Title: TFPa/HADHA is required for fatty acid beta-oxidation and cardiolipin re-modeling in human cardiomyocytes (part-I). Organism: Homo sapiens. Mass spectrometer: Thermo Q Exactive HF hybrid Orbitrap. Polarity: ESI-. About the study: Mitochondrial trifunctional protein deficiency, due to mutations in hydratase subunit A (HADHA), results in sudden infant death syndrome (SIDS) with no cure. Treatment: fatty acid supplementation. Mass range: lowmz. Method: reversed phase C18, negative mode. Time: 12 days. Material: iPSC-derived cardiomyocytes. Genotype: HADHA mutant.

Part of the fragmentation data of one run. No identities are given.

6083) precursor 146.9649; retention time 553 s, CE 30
76.0896 (785), 83.9323 (731), 87.9594 (776), 91.0283 (745), 105.0330 (826), 107.1443 (999), 118.9923 (778), 120.9663 (754), 121.9194 (807), 127.9298 (872), 131.8911 (973), 134.0935 (775)

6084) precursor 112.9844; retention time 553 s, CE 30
73.7013 (962), 73.8568 (876), 91.7637 (846), 96.5628 (973), 109.3518 (999)

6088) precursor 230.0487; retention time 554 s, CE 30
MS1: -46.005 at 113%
72.9619 (611), 104.0390 (727), 116.1342 (748), 184.0418 (999)

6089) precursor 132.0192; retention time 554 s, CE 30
77.0132 (999), 91.0291 (798), 98.1322 (467)

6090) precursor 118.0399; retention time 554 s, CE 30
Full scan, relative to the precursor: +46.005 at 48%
91.0290 (537), 100.9243 (121), 118.0399 (999)

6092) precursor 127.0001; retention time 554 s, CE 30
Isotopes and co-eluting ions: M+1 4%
121.5836 (999)

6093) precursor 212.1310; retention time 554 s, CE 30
92.0493 (312), 136.0425 (194), 141.0005 (289), 146.0966 (496), 148.1122 (999), 156.0116 (223)

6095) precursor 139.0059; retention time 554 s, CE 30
96.0491 (40), 96.9589 (999), 139.0057 (317)

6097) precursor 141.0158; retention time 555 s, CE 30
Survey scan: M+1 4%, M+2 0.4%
78.0717 (741), 101.4584 (729), 124.5016 (999)

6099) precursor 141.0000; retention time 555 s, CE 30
77.1583 (983), 96.8134 (999)

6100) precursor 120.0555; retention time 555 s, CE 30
102.1057 (65), 120.0557 (999)

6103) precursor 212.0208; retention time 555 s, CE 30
92.0493 (280), 136.0429 (218), 141.0005 (269), 146.0965 (449), 148.1122 (999), 156.0115 (202)

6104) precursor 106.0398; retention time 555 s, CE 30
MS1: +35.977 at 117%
73.9207 (23), 74.0884 (26), 75.9012 (24), 76.9897 (27), 78.0335 (24), 81.0122 (22), 82.0302 (26), 85.9589 (23), 87.0094 (22), 88.1250 (25), 90.0091 (29), 95.0969 (24), 98.0913 (26), 106.0399 (999)

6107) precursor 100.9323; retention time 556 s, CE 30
83.9298 (7), 93.8704 (8), 100.9324 (999)

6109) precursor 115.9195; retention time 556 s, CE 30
87.8871 (70), 89.0134 (435), 99.9246 (177), 108.0473 (64), 115.9194 (999)

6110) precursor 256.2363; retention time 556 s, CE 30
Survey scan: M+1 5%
166.0321 (33), 184.0428 (178), 256.2364 (999)

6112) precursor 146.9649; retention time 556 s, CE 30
70.2412 (842), 89.9324 (999), 103.2947 (943)

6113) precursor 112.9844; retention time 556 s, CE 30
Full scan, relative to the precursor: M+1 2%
75.0752 (979), 85.9000 (935), 95.1190 (887), 95.8760 (999), 96.9539 (834)

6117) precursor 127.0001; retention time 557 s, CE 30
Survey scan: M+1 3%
88.4092 (999)

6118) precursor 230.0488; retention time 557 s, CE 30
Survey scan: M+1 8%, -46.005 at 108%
184.0428 (526), 217.5803 (999)

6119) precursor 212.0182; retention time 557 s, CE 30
92.0493 (283), 136.0426 (197), 141.0004 (285), 146.0966 (352), 148.1122 (999), 156.0113 (172), 212.0146 (65)

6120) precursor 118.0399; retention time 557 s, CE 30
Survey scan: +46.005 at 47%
91.0292 (596), 100.9245 (177), 118.0402 (999)

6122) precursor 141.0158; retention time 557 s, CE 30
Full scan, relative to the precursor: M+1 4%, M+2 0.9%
76.0234 (730), 92.0712 (835), 94.9894 (834), 95.0929 (699), 105.0179 (722), 112.0697 (762), 113.9672 (840), 120.0671 (684), 120.9211 (672), 120.9460 (744), 121.8427 (725), 139.0701 (999)

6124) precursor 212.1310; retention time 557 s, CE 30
92.0494 (294), 136.0427 (217), 141.0004 (267), 146.0965 (485), 148.1122 (999), 156.0114 (197)

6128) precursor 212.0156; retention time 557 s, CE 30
92.0493 (311), 136.0426 (220), 141.0005 (330), 146.0966 (478), 148.1121 (999), 156.0115 (216)

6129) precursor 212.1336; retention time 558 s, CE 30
92.0493 (288), 134.0271 (58), 136.0428 (210), 141.0004 (310), 146.0965 (450), 148.1122 (999), 156.0114 (184), 212.1355 (67)

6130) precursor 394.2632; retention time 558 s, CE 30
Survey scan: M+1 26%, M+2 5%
79.7071 (999), 103.3475 (855), 214.9503 (965), 220.7409 (909), 252.1717 (859)

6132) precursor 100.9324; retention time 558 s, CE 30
99.9246 (697), 100.9324 (999)

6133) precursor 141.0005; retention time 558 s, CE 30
90.0265 (999), 111.9243 (833)

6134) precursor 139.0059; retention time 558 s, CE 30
96.9589 (999), 139.0060 (311)

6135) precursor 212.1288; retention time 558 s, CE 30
92.0493 (281), 134.0269 (53), 136.0428 (225), 141.0004 (281), 146.0964 (458), 148.1121 (999), 156.0115 (231)

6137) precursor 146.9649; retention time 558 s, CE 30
105.7766 (809), 119.1306 (819), 139.2889 (999)

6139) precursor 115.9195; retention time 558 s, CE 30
89.0135 (339), 99.9247 (213), 115.9196 (999)

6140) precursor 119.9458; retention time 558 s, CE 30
75.6349 (834), 86.6247 (999)

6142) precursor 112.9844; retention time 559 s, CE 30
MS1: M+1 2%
100.7283 (829), 105.5665 (956), 109.8131 (999)

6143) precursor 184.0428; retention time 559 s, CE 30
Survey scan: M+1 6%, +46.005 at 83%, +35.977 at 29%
76.9686 (41), 94.9792 (31), 157.0512 (7), 164.0161 (8), 166.0321 (170), 182.0272 (9), 184.0428 (999)

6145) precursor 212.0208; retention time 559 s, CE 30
92.0493 (286), 136.0427 (245), 141.0005 (286), 146.0965 (429), 148.1122 (999), 156.0115 (210)

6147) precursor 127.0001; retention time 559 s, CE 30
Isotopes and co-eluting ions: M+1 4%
83.9522 (999)

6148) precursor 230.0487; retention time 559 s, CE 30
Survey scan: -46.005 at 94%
184.0428 (503), 190.5376 (364), 217.5726 (999), 217.5932 (453)

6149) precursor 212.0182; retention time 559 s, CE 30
92.0493 (279), 134.0268 (54), 136.0426 (218), 141.0005 (327), 146.0965 (536), 148.1122 (999), 156.0115 (203)

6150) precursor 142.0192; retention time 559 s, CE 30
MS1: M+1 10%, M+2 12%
76.5189 (475), 84.9666 (462), 113.6779 (491), 115.0292 (999), 124.6519 (575)

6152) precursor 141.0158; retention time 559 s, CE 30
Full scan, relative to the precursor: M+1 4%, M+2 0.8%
75.2186 (885), 76.9176 (955), 78.5713 (929), 87.7531 (964), 101.8841 (999), 127.2266 (899)

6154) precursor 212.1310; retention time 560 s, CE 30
92.0493 (291), 136.0426 (223), 141.0004 (321), 146.0966 (455), 148.1122 (999), 156.0114 (222), 212.1350 (76)

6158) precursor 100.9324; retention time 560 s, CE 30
99.9246 (644), 100.9323 (999)

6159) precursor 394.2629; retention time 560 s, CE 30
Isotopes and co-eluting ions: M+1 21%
86.8029 (620), 220.3860 (999), 269.6972 (751), 283.2054 (730)

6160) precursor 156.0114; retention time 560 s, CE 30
78.9723 (20), 88.0025 (22), 92.0493 (398), 156.0115 (999)

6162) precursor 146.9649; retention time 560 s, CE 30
92.6590 (999), 121.6765 (904)

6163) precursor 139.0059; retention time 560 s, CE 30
96.9589 (999), 139.0058 (300)

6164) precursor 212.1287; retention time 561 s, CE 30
92.0493 (245), 134.0271 (53), 136.0427 (208), 141.0005 (306), 146.0966 (477), 148.1122 (999), 156.0113 (196)

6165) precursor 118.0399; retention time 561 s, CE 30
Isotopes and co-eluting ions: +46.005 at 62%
91.0290 (389), 92.9843 (76), 100.9249 (151), 118.0399 (999)

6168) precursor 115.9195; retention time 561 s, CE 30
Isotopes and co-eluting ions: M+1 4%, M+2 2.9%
89.0132 (315), 99.9247 (221), 110.9433 (57), 115.9195 (999)
